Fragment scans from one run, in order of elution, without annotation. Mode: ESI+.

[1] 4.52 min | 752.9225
(215.1389,100)
(216.1422,11)
(226.1188,24)
(316.1870,12)
(340.1617,42)
(409.2449,8)
(425.2512,11)
(453.2461,33)
(454.2486,8)
(537.3028,11)
(540.2789,8)
(620.3405,9)
(635.3517,11)
(636.3412,9)
(638.3503,23)
(639.3521,8)
(653.3618,26)
(654.3644,10)

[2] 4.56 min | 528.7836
(127.0860,19)
(132.1015,17)
(141.1005,13)
(155.0812,60)
(169.0959,10)
(173.1281,10)
(186.1236,50)
(187.1200,8)
(201.1254,16)
(219.1347,20)
(229.1541,62)
(230.1581,9)
(256.1285,13)
(284.1251,100)
(285.1262,15)
(369.2145,24)
(397.2064,30)
(496.2765,10)

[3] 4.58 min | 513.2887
(120.0803,18)
(167.1172,6)
(171.1487,22)
(195.1126,12)
(199.1444,7)
(209.0926,7)
(217.1337,26)
(227.1025,7)
(245.1151,100)
(246.1182,11)
(342.1817,38)
(343.1850,8)
(358.2122,12)
(427.2704,19)
(455.2653,38)
(456.2689,11)
(472.2922,17)
(486.2719,8)

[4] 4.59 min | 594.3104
(120.0798,23)
(136.0752,53)
(155.0798,48)
(183.1507,72)
(203.0650,27)
(212.1025,57)
(215.1406,43)
(217.1326,60)
(220.0929,37)
(235.1424,47)
(245.1282,53)
(252.1345,41)
(300.1188,42)
(317.1448,95)
(318.1323,24)
(337.2231,100)
(365.2179,56)
(399.1983,29)

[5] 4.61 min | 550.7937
(133.0613,5)
(136.0751,25)
(155.0813,24)
(183.1490,26)
(213.0867,19)
(217.1331,21)
(230.1136,100)
(231.1159,11)
(235.1440,20)
(240.1715,9)
(245.1287,15)
(252.1345,17)
(263.1386,10)
(337.2234,43)
(338.2269,9)
(365.2188,25)
(366.2228,4)
(399.2032,9)

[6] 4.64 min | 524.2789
(120.0808,23)
(171.1491,58)
(182.0443,10)
(195.1131,13)
(199.1453,14)
(217.1342,27)
(245.1137,100)
(246.1258,11)
(342.1798,34)
(358.2129,10)
(376.6824,17)
(425.2084,41)
(425.7120,23)
(427.2719,19)
(455.2647,29)
(472.2929,13)
(486.2719,10)
(508.2425,14)

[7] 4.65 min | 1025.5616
(245.1137,6)
(342.1818,9)
(355.1617,3)
(373.1721,6)
(455.2654,10)
(486.2661,3)
(583.3229,33)
(584.3262,10)
(653.4018,9)
(654.4043,4)
(682.3914,4)
(781.4590,42)
(782.4628,17)
(783.4653,5)
(827.4274,100)
(828.4304,44)
(829.4340,11)
(1025.5615,71)

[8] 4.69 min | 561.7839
(133.0603,7)
(136.0756,62)
(137.0781,7)
(155.0814,26)
(183.1489,21)
(213.0873,21)
(217.1333,35)
(230.1135,100)
(231.1165,13)
(235.1439,36)
(240.1699,7)
(245.1282,19)
(252.1355,15)
(263.1394,12)
(337.2230,37)
(338.2269,9)
(365.2189,23)
(399.2029,8)

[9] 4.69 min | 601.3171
(136.0745,64)
(155.0824,60)
(183.1492,74)
(212.1026,52)
(213.0889,33)
(217.0836,32)
(217.1315,76)
(230.1126,33)
(235.1441,43)
(245.1296,50)
(252.1362,40)
(263.1388,26)
(314.1346,33)
(331.1598,67)
(332.1463,64)
(337.2229,100)
(365.2193,61)
(399.2057,29)

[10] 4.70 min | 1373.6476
(212.1026,13)
(229.1544,27)
(440.2498,67)
(441.2538,18)
(534.2187,12)
(553.3342,11)
(619.2732,5)
(647.3038,8)
(821.3293,14)
(906.4189,8)
(916.4006,16)
(917.4031,7)
(934.4114,74)
(935.4163,34)
(936.4185,9)
(1145.5071,8)
(1146.5074,6)
(1373.6471,100)

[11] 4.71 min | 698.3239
(167.0821,7)
(171.0742,5)
(183.1498,7)
(184.1072,5)
(185.0920,5)
(189.0859,8)
(212.1026,15)
(217.0822,32)
(229.1544,100)
(230.1573,16)
(288.1191,11)
(309.1447,6)
(440.2487,12)
(441.2542,5)
(462.2306,5)
(534.2188,12)
(554.7695,4)
(647.3041,4)

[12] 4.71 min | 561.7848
(136.0749,56)
(155.0812,21)
(183.1498,28)
(213.0877,21)
(217.1330,38)
(230.1131,100)
(231.1171,10)
(235.1440,39)
(236.1450,8)
(240.1697,10)
(245.1290,21)
(252.1346,15)
(263.1368,13)
(337.2241,39)
(338.2250,9)
(365.2172,23)
(366.2226,8)
(399.2054,11)

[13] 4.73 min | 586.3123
(136.0751,47)
(155.0808,39)
(183.1489,50)
(197.1286,92)
(204.0980,38)
(212.1019,54)
(215.1385,29)
(217.1325,55)
(225.1229,52)
(235.1458,40)
(252.1318,31)
(263.1379,30)
(284.1234,44)
(301.1510,100)
(302.1516,30)
(337.2224,83)
(354.1663,48)
(365.2157,55)

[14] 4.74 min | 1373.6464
(212.1012,23)
(229.1539,48)
(230.1586,9)
(245.1289,9)
(440.2522,88)
(441.2521,13)
(534.2157,21)
(553.3354,14)
(790.4121,11)
(821.3212,10)
(906.4234,9)
(916.4091,22)
(917.4010,13)
(934.4120,74)
(935.4143,31)
(936.4146,10)
(1145.5132,11)
(1373.6505,100)

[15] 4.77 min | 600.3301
(116.0700,14)
(136.0756,7)
(167.0814,12)
(183.1501,8)
(213.0868,7)
(217.1333,100)
(218.1360,10)
(230.1142,22)
(243.0799,6)
(245.1289,43)
(257.0962,7)
(263.1388,16)
(332.1448,5)
(337.2239,11)
(340.1325,38)
(360.1918,16)
(365.2193,8)
(459.2029,9)

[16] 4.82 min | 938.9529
(173.1268,27)
(186.1228,100)
(201.1238,21)
(214.1193,61)
(233.1491,37)
(284.1253,48)
(320.1848,15)
(328.1160,18)
(346.1265,17)
(369.2122,19)
(397.2095,39)
(496.2764,30)
(610.3176,26)
(625.3193,23)
(709.3921,24)
(813.8758,14)
(838.4307,22)
(870.4171,17)

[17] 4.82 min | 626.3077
(183.1490,6)
(186.1236,9)
(211.1424,7)
(217.1321,8)
(226.1205,12)
(229.1532,14)
(230.1122,10)
(244.1322,11)
(245.1175,7)
(284.1250,10)
(344.1802,9)
(481.1903,6)
(527.1944,16)
(541.0128,12)
(622.0233,8)
(623.0328,100)
(624.0339,29)
(624.2468,61)

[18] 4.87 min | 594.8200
(136.0739,16)
(147.0771,13)
(183.1487,26)
(185.1652,15)
(197.1288,19)
(213.1611,18)
(215.1375,12)
(217.0801,19)
(217.1329,16)
(226.1177,72)
(229.1542,34)
(230.1130,22)
(244.1304,16)
(245.1131,100)
(326.2087,15)
(373.1901,26)
(482.2004,15)
(536.2498,16)

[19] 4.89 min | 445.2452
(120.0798,11)
(127.0863,12)
(136.0752,100)
(137.0795,11)
(155.0808,36)
(183.1496,6)
(217.1334,66)
(218.1371,10)
(229.1547,84)
(230.1587,11)
(235.1453,38)
(236.1483,5)
(245.1286,40)
(263.1400,10)
(286.1782,23)
(302.1510,6)
(383.2321,29)
(399.2049,19)

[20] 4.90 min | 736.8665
(169.1324,13)
(183.1477,47)
(197.1296,15)
(211.1429,34)
(212.1036,23)
(213.1234,100)
(214.1240,14)
(215.1404,18)
(217.0802,25)
(217.1329,15)
(229.1534,45)
(230.1113,22)
(244.1302,22)
(245.1218,14)
(328.2262,21)
(383.2278,17)
(496.3098,24)
(539.3113,11)

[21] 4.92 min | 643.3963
(147.0762,17)
(169.1332,9)
(183.1487,8)
(197.1279,11)
(213.1609,9)
(217.1320,12)
(226.1175,27)
(227.1032,7)
(229.1556,34)
(244.1290,100)
(245.1317,19)
(266.1134,9)
(310.2141,10)
(325.1879,25)
(351.2007,12)
(422.2415,8)
(438.2700,14)
(634.3955,12)

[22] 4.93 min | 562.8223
(120.0793,31)
(171.1487,55)
(199.1079,68)
(199.1435,31)
(217.1335,47)
(227.1023,90)
(229.1173,43)
(230.1143,34)
(245.1279,56)
(326.1710,24)
(342.1808,74)
(344.1822,100)
(358.2116,28)
(427.2714,33)
(455.2646,92)
(456.2704,27)
(472.2921,43)
(555.3287,34)

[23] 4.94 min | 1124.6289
(342.1812,7)
(344.1817,8)
(454.2295,4)
(455.2650,10)
(472.2405,10)
(583.3234,36)
(584.3263,12)
(585.3273,4)
(653.4011,9)
(654.4033,4)
(682.3910,5)
(781.4587,57)
(782.4614,26)
(783.4645,6)
(926.4949,100)
(927.4978,55)
(928.5001,16)
(1124.6292,68)

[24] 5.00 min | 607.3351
(136.0764,16)
(155.0814,24)
(183.1503,27)
(185.1655,18)
(211.1435,14)
(213.0865,17)
(213.1617,17)
(217.1330,18)
(229.1551,14)
(230.1145,100)
(231.1166,8)
(245.1293,16)
(252.1331,11)
(253.1369,8)
(261.1244,8)
(337.2243,34)
(338.2295,8)
(365.2182,20)

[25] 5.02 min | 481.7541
(120.0800,100)
(121.0853,9)
(143.1196,6)
(183.1506,6)
(199.1061,26)
(217.1352,48)
(218.1378,10)
(223.1082,22)
(227.1029,53)
(228.1049,10)
(229.1528,8)
(245.1312,26)
(268.1635,8)
(298.1744,9)
(326.1696,30)
(374.1745,8)
(471.2249,19)
(472.2267,6)

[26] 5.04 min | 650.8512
(136.0756,9)
(155.0800,21)
(173.1270,20)
(183.1489,19)
(201.1227,36)
(211.1447,16)
(213.0856,11)
(217.1346,11)
(229.1531,18)
(230.1143,100)
(231.1166,11)
(245.1281,15)
(252.1344,11)
(300.1942,13)
(337.2239,30)
(365.2178,24)
(594.3234,10)
(609.3380,9)

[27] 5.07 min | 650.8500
(136.0754,13)
(155.0807,18)
(173.1286,16)
(183.1507,31)
(201.1222,42)
(211.1420,16)
(213.0864,19)
(217.1332,20)
(229.1539,25)
(230.1136,100)
(244.1286,18)
(245.1260,17)
(252.1355,13)
(300.1931,17)
(337.2245,30)
(365.2193,18)
(594.3314,15)
(609.3364,13)

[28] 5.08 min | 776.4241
(197.1320,9)
(215.1388,9)
(217.1312,8)
(229.1539,11)
(230.1127,26)
(244.1281,11)
(245.1132,100)
(246.1184,11)
(296.1992,16)
(331.1618,12)
(342.1806,10)
(395.2677,9)
(455.2629,15)
(583.3236,34)
(584.3252,9)
(626.3484,9)
(707.4097,12)
(725.4225,18)

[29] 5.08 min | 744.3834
(183.1490,66)
(185.0924,31)
(211.1435,69)
(212.1038,51)
(215.1388,48)
(217.1338,89)
(226.1557,35)
(227.1019,76)
(229.1532,100)
(230.1141,35)
(233.0936,31)
(244.1296,31)
(245.1261,63)
(326.2016,31)
(342.2376,43)
(344.1801,83)
(345.1873,30)
(640.3782,35)

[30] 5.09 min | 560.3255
(169.1335,45)
(183.1484,41)
(197.1281,40)
(198.1236,44)
(199.1081,66)
(215.1394,50)
(217.1361,63)
(226.1203,95)
(227.1031,61)
(229.1563,100)
(243.1333,40)
(244.1295,58)
(245.1295,63)
(341.1858,48)
(342.1820,49)
(344.1850,46)
(455.2721,51)
(468.2426,43)

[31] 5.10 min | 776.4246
(197.1281,12)
(230.1132,24)
(245.1135,100)
(246.1162,13)
(296.1967,16)
(331.1613,12)
(342.1827,9)
(355.1617,8)
(395.2656,8)
(397.2471,6)
(455.2667,12)
(583.3240,36)
(584.3289,11)
(608.3380,6)
(626.3478,11)
(707.4084,12)
(725.4178,22)
(726.4206,9)

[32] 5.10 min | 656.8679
(116.0721,16)
(155.0800,15)
(183.1462,28)
(185.1609,18)
(213.0889,22)
(213.1578,23)
(217.1357,16)
(227.1019,14)
(229.1527,19)
(230.1133,100)
(244.1290,29)
(245.1240,22)
(310.2211,11)
(312.2263,22)
(337.2229,31)
(342.1817,17)
(360.1906,15)
(365.2183,24)

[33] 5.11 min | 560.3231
(120.0814,36)
(136.0764,46)
(169.1326,57)
(197.1309,39)
(198.1255,27)
(199.1053,31)
(213.0852,41)
(215.1405,35)
(217.1347,39)
(226.1156,100)
(227.1005,29)
(229.1564,65)
(244.1300,40)
(245.1303,34)
(339.2019,52)
(341.1830,41)
(344.1822,67)
(468.2472,54)

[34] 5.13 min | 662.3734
(197.1274,8)
(199.1072,6)
(217.1340,5)
(245.1136,100)
(246.1167,11)
(296.1979,5)
(297.1895,5)
(298.1757,19)
(342.1812,12)
(355.1617,5)
(397.2444,22)
(398.2487,6)
(455.2656,14)
(472.2943,5)
(496.3133,21)
(497.3189,6)
(583.3262,24)
(584.3264,8)

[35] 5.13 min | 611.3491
(120.0797,6)
(169.1330,14)
(197.1279,31)
(201.1237,6)
(217.1347,8)
(245.1141,100)
(246.1175,10)
(296.1961,25)
(342.1813,19)
(358.2100,6)
(395.2667,14)
(427.2719,9)
(455.2656,19)
(472.2947,8)
(492.3194,10)
(555.3298,7)
(583.3218,23)
(584.3270,8)

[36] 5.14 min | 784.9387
(197.1273,8)
(215.1383,8)
(227.1041,8)
(229.1540,14)
(230.1137,30)
(245.1136,100)
(246.1178,11)
(296.1949,12)
(331.1613,16)
(342.1835,7)
(395.2653,8)
(455.2662,10)
(583.3253,32)
(584.3279,13)
(626.3499,9)
(707.4107,11)
(725.4186,18)
(726.4273,8)

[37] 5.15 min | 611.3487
(120.0809,8)
(169.1328,18)
(195.1138,6)
(197.1283,39)
(217.1331,8)
(245.1138,100)
(246.1169,9)
(296.1973,30)
(342.1810,23)
(395.2659,15)
(427.2692,8)
(455.2652,15)
(456.2673,6)
(472.2888,7)
(492.3183,8)
(555.3290,6)
(583.3227,19)
(584.3281,7)

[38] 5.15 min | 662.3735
(169.1336,8)
(197.1287,5)
(199.1071,8)
(217.1323,5)
(227.1049,5)
(229.1541,15)
(245.1135,100)
(246.1180,13)
(298.1766,15)
(342.1812,10)
(355.1624,6)
(397.2451,17)
(427.2703,6)
(455.2650,14)
(496.3130,19)
(497.3174,5)
(583.3217,20)
(584.3281,7)

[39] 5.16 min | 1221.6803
(197.1276,6)
(296.1967,13)
(395.2643,10)
(455.2629,8)
(492.3188,5)
(583.3268,21)
(584.3267,6)
(781.4622,5)
(827.4263,62)
(828.4308,29)
(829.4384,6)
(849.5237,8)
(850.5239,6)
(926.5023,5)
(977.5785,19)
(978.5736,11)
(1025.5668,8)
(1221.6797,100)

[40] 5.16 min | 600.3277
(120.0816,30)
(155.0791,41)
(169.1319,29)
(183.1485,63)
(212.1015,45)
(213.0891,23)
(217.1348,42)
(227.1045,31)
(229.1553,41)
(232.1311,25)
(245.1161,100)
(263.1411,62)
(329.1847,29)
(337.2294,54)
(342.1840,31)
(344.1808,35)
(365.2200,41)
(512.2881,25)

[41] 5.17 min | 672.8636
(120.0797,34)
(136.0743,22)
(183.1491,23)
(197.1282,34)
(199.1069,36)
(212.1016,21)
(215.1400,34)
(217.1338,49)
(229.1549,36)
(245.1144,100)
(296.1928,25)
(298.1748,22)
(337.2196,24)
(342.1835,29)
(344.1825,44)
(397.2426,30)
(455.2687,30)
(583.3213,32)

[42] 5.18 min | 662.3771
(169.1330,35)
(185.1656,54)
(197.1274,19)
(211.1423,21)
(213.1581,24)
(227.1012,24)
(229.1546,100)
(230.1131,20)
(230.1561,18)
(243.1341,26)
(244.1307,73)
(245.1152,76)
(342.1822,23)
(363.1813,25)
(407.2078,22)
(455.2689,21)
(476.2643,33)
(583.3238,18)

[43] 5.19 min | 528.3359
(110.0704,33)
(120.0810,26)
(136.0757,12)
(155.0796,16)
(169.1327,12)
(178.1324,15)
(211.1428,17)
(215.1388,24)
(223.1560,23)
(229.1539,100)
(230.1588,12)
(245.1147,19)
(251.1496,24)
(455.2666,13)
(461.2790,12)
(476.2943,13)
(504.2918,15)
(505.2910,13)

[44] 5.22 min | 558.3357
(110.0703,48)
(116.0708,78)
(171.1485,100)
(183.1484,64)
(199.1437,30)
(211.1481,33)
(217.1362,35)
(223.1559,27)
(226.1182,36)
(229.1564,65)
(230.1128,34)
(245.1263,29)
(342.1887,28)
(382.1880,30)
(451.2381,43)
(479.2390,79)
(480.2431,28)
(558.3337,23)

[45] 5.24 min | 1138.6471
(342.1806,13)
(358.2035,7)
(455.2620,12)
(583.3249,37)
(584.3279,9)
(653.4033,7)
(766.4770,9)
(781.4558,33)
(782.4630,14)
(827.4257,33)
(828.4383,17)
(829.4286,7)
(894.5397,25)
(895.5485,11)
(940.5105,65)
(941.5141,26)
(942.5237,8)
(1138.6432,100)

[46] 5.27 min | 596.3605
(116.0737,6)
(147.0760,18)
(183.1491,9)
(197.1308,6)
(199.1421,7)
(211.1451,8)
(226.1212,6)
(227.1043,8)
(229.1562,13)
(244.1293,100)
(245.1297,21)
(342.1810,26)
(344.1971,8)
(413.2547,6)
(440.2672,6)
(441.2496,23)
(442.2538,7)
(554.3290,16)

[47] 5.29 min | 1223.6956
(342.1799,10)
(344.1836,8)
(455.2644,14)
(472.2393,9)
(583.3226,40)
(584.3273,14)
(639.3876,6)
(682.3917,10)
(752.4703,17)
(753.4736,8)
(880.5275,54)
(881.5297,25)
(882.5308,6)
(926.4958,83)
(927.5007,40)
(928.4992,13)
(1025.5609,9)
(1223.6952,100)

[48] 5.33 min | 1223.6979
(229.1562,9)
(245.1164,13)
(344.1791,10)
(455.2653,9)
(583.3182,26)
(584.3223,18)
(752.4706,23)
(769.3476,9)
(781.4531,9)
(827.4279,8)
(880.5291,54)
(881.5319,30)
(882.5283,9)
(926.4951,100)
(927.4985,53)
(928.5042,9)
(1025.5570,14)
(1223.6997,96)

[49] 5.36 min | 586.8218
(120.0810,52)
(171.1487,58)
(183.1499,33)
(195.1132,34)
(199.1074,79)
(199.1415,39)
(211.1428,36)
(217.1340,50)
(227.1037,51)
(244.1273,33)
(245.1262,77)
(342.1843,62)
(392.1811,48)
(427.2685,50)
(455.2626,87)
(472.2892,40)
(583.3248,100)
(584.3256,44)

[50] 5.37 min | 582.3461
(127.0850,5)
(130.0486,7)
(147.0766,28)
(155.0802,15)
(183.1485,20)
(211.1442,27)
(217.1329,7)
(227.1000,10)
(229.1553,10)
(231.1232,6)
(244.1290,100)
(245.1306,21)
(284.1395,5)
(302.1508,7)
(310.2127,13)
(360.1888,6)
(399.2060,6)
(512.2894,6)

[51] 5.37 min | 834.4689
(197.1275,17)
(199.1076,14)
(227.1027,33)
(229.1168,13)
(230.1136,41)
(296.1964,19)
(331.1610,22)
(344.1810,100)
(345.1840,16)
(395.2638,13)
(455.2679,11)
(583.3236,38)
(584.3298,13)
(626.3478,14)
(707.4086,20)
(708.4031,11)
(725.4180,47)
(726.4213,20)

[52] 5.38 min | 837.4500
(197.1272,18)
(199.1075,17)
(227.1028,39)
(229.1168,15)
(230.1131,52)
(244.1297,18)
(296.1970,27)
(331.1612,31)
(344.1811,100)
(345.1854,27)
(395.2671,15)
(583.3242,42)
(584.3269,17)
(626.3514,17)
(707.4091,22)
(708.4127,13)
(725.4179,40)
(726.4261,18)

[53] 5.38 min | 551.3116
(136.0745,32)
(169.1331,60)
(185.1644,35)
(197.1273,51)
(199.1098,35)
(213.1595,58)
(217.1342,80)
(227.1015,45)
(229.1547,100)
(230.1140,78)
(244.1314,32)
(245.1280,61)
(286.1751,34)
(331.1630,42)
(342.1794,50)
(344.1820,37)
(383.2279,39)
(455.2658,56)

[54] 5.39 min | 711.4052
(197.1275,8)
(199.1078,39)
(227.1024,52)
(229.1181,21)
(247.1283,9)
(296.1975,10)
(298.1761,25)
(342.1816,16)
(344.1818,100)
(345.1851,18)
(397.2439,33)
(398.2465,8)
(455.2641,21)
(472.2906,8)
(496.3125,30)
(497.3153,9)
(583.3229,37)
(584.3253,15)

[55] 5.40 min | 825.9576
(197.1288,20)
(199.1073,18)
(227.1023,38)
(229.1182,14)
(230.1133,32)
(296.1967,25)
(331.1620,20)
(342.1788,13)
(344.1819,100)
(345.1843,20)
(455.2646,16)
(583.3259,52)
(584.3256,17)
(626.3489,17)
(707.4081,26)
(708.4054,13)
(725.4182,39)
(726.4200,18)

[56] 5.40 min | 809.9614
(200.1396,4)
(229.1562,3)
(263.1391,43)
(264.1426,5)
(308.1974,3)
(360.1920,100)
(361.1938,21)
(362.2000,4)
(409.2463,3)
(459.2637,4)
(638.3528,7)

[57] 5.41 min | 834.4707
(197.1265,14)
(199.1092,17)
(227.1014,47)
(229.1186,13)
(229.1550,29)
(230.1137,35)
(244.1288,32)
(245.1273,22)
(331.1653,13)
(344.1812,100)
(345.1849,14)
(395.2665,23)
(583.3256,41)
(626.3530,15)
(707.4103,19)
(725.4168,37)
(821.4205,16)
(832.4446,19)

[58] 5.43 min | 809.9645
(195.1128,3)
(197.1308,4)
(200.1400,8)
(228.1335,3)
(229.1542,4)
(244.1278,3)
(263.1395,43)
(264.1435,6)
(308.1956,4)
(360.1918,100)
(361.1941,22)
(409.2454,3)
(459.2614,3)
(638.3499,8)
(639.3563,4)

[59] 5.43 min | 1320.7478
(197.1274,5)
(296.1956,8)
(395.2649,6)
(455.2645,5)
(492.3192,7)
(583.3248,18)
(584.3281,6)
(736.4392,4)
(849.5219,8)
(850.5265,5)
(926.4963,52)
(927.5009,27)
(928.5032,6)
(977.5780,20)
(978.5792,11)
(979.5845,4)
(1025.5630,5)
(1320.7463,100)

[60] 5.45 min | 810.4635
(197.1273,3)
(200.1398,5)
(228.1350,4)
(229.1554,4)
(244.1303,5)
(263.1388,31)
(264.1413,5)
(308.1966,4)
(360.1920,100)
(361.1957,24)
(362.1989,3)
(409.2446,4)
(459.2596,3)
(537.3053,3)
(638.3466,6)

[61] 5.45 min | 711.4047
(183.1499,23)
(197.1282,22)
(199.1088,57)
(213.0849,18)
(215.1385,29)
(217.1333,30)
(227.1027,52)
(229.1563,67)
(230.1142,16)
(244.1306,20)
(245.1222,31)
(298.1793,21)
(326.1970,16)
(342.1838,31)
(344.1816,100)
(397.2503,37)
(496.3162,32)
(583.3274,28)

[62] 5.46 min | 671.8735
(116.0694,37)
(120.0817,24)
(169.1342,73)
(183.1499,27)
(197.1274,82)
(199.1090,44)
(227.1060,100)
(229.1195,37)
(229.1548,56)
(230.1173,27)
(244.1212,23)
(247.1300,21)
(296.1948,99)
(297.1974,32)
(342.1825,36)
(344.1838,93)
(345.1766,28)
(455.2633,34)

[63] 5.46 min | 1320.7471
(197.1272,14)
(213.1245,10)
(245.1240,9)
(296.1992,13)
(455.2704,12)
(492.2997,10)
(583.3248,31)
(594.3290,8)
(849.5165,14)
(926.4957,65)
(927.4995,32)
(928.4996,9)
(977.5753,22)
(978.5765,14)
(1025.5768,9)
(1317.6927,8)
(1318.6890,8)
(1320.7454,100)

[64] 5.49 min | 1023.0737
(226.1164,3)
(229.1558,3)
(263.1378,17)
(340.1620,3)
(360.1926,100)
(361.1951,21)
(453.2432,7)
(459.2594,4)
(635.3511,3)
(638.3495,4)
(653.3586,14)
(654.3664,3)

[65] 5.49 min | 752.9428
(136.0747,6)
(155.0825,5)
(169.1317,5)
(183.1495,9)
(211.1445,6)
(229.1549,35)
(244.1290,6)
(245.1241,5)
(263.1396,47)
(264.1460,6)
(308.1974,6)
(344.1845,6)
(360.1921,100)
(361.1941,19)
(383.2258,14)
(622.0222,7)
(638.3499,7)
(751.4315,6)

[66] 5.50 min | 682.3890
(169.1324,18)
(183.1488,12)
(197.1256,18)
(201.1234,9)
(226.1198,18)
(229.1553,16)
(245.1288,10)
(263.1389,64)
(296.1976,11)
(340.1624,35)
(360.1925,100)
(361.1930,17)
(391.2320,10)
(425.2565,9)
(453.2436,27)
(583.3284,9)
(638.3408,10)
(653.3542,10)

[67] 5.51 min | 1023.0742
(263.1388,16)
(264.1412,4)
(340.1648,3)
(360.1920,100)
(361.1940,24)
(453.2463,4)
(459.2640,4)
(635.3524,4)
(653.3591,12)
(654.3652,5)

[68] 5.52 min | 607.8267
(116.0709,17)
(120.0796,21)
(136.0778,32)
(183.1488,44)
(185.0943,24)
(211.1441,21)
(213.0861,57)
(217.1353,35)
(229.1540,52)
(230.1164,27)
(235.1423,28)
(245.1278,35)
(252.1400,26)
(268.1618,17)
(337.2235,62)
(344.1797,100)
(345.1852,18)
(365.2195,28)

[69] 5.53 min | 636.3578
(120.0799,62)
(166.0863,50)
(171.1483,35)
(199.1093,38)
(217.1322,27)
(226.1194,25)
(227.1029,66)
(229.1534,25)
(245.1271,33)
(265.1549,25)
(342.1819,42)
(373.1838,18)
(427.2664,29)
(455.2652,41)
(486.2745,27)
(491.2472,18)
(583.3253,100)
(584.3306,37)

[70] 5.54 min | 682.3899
(169.1338,15)
(173.1280,16)
(183.1484,15)
(197.1242,11)
(226.1178,13)
(227.1037,12)
(229.1543,30)
(263.1389,67)
(264.1428,11)
(296.1959,12)
(340.1612,42)
(360.1907,100)
(361.1938,17)
(365.2123,10)
(395.2644,12)
(425.2492,12)
(453.2444,34)
(653.3588,11)

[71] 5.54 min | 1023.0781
(226.1175,3)
(263.1391,16)
(340.1574,3)
(360.1922,100)
(361.1952,18)
(453.2455,5)
(459.2592,7)
(636.3521,3)
(638.3458,4)
(653.3599,12)
(654.3616,6)
(933.5311,3)

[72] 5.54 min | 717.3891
(120.0798,11)
(169.1338,28)
(229.1553,15)
(245.1135,100)
(246.1176,14)
(292.1315,12)
(310.1403,28)
(342.1796,21)
(381.2130,36)
(409.2093,54)
(410.2180,11)
(455.2660,20)
(480.2801,15)
(508.2757,44)
(509.2771,14)
(555.3281,13)
(583.3246,49)
(584.3265,23)

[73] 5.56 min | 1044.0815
(245.1136,100)
(246.1164,13)
(342.1852,7)
(355.1604,5)
(356.1491,5)
(373.1710,6)
(455.2683,10)
(456.2679,4)
(472.2897,5)
(583.3237,34)
(584.3228,11)
(638.3558,4)
(827.4280,40)
(828.4326,20)
(829.4326,6)
(865.4766,4)
(926.4916,4)
(1032.6003,8)

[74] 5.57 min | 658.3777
(169.1316,15)
(183.1491,10)
(195.1121,15)
(197.1256,11)
(199.1062,10)
(211.1428,17)
(217.1338,19)
(229.1531,15)
(245.1151,100)
(296.1976,11)
(342.1805,24)
(344.1831,13)
(455.2637,27)
(472.2955,15)
(537.3038,11)
(555.3275,10)
(583.3234,29)
(584.3287,15)

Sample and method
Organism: Staphylococcus aureus
MS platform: impact
Run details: method: positive polarity, MS2; time: 2.0 h; medium: CA-MHB; strain: TCH1516
Study: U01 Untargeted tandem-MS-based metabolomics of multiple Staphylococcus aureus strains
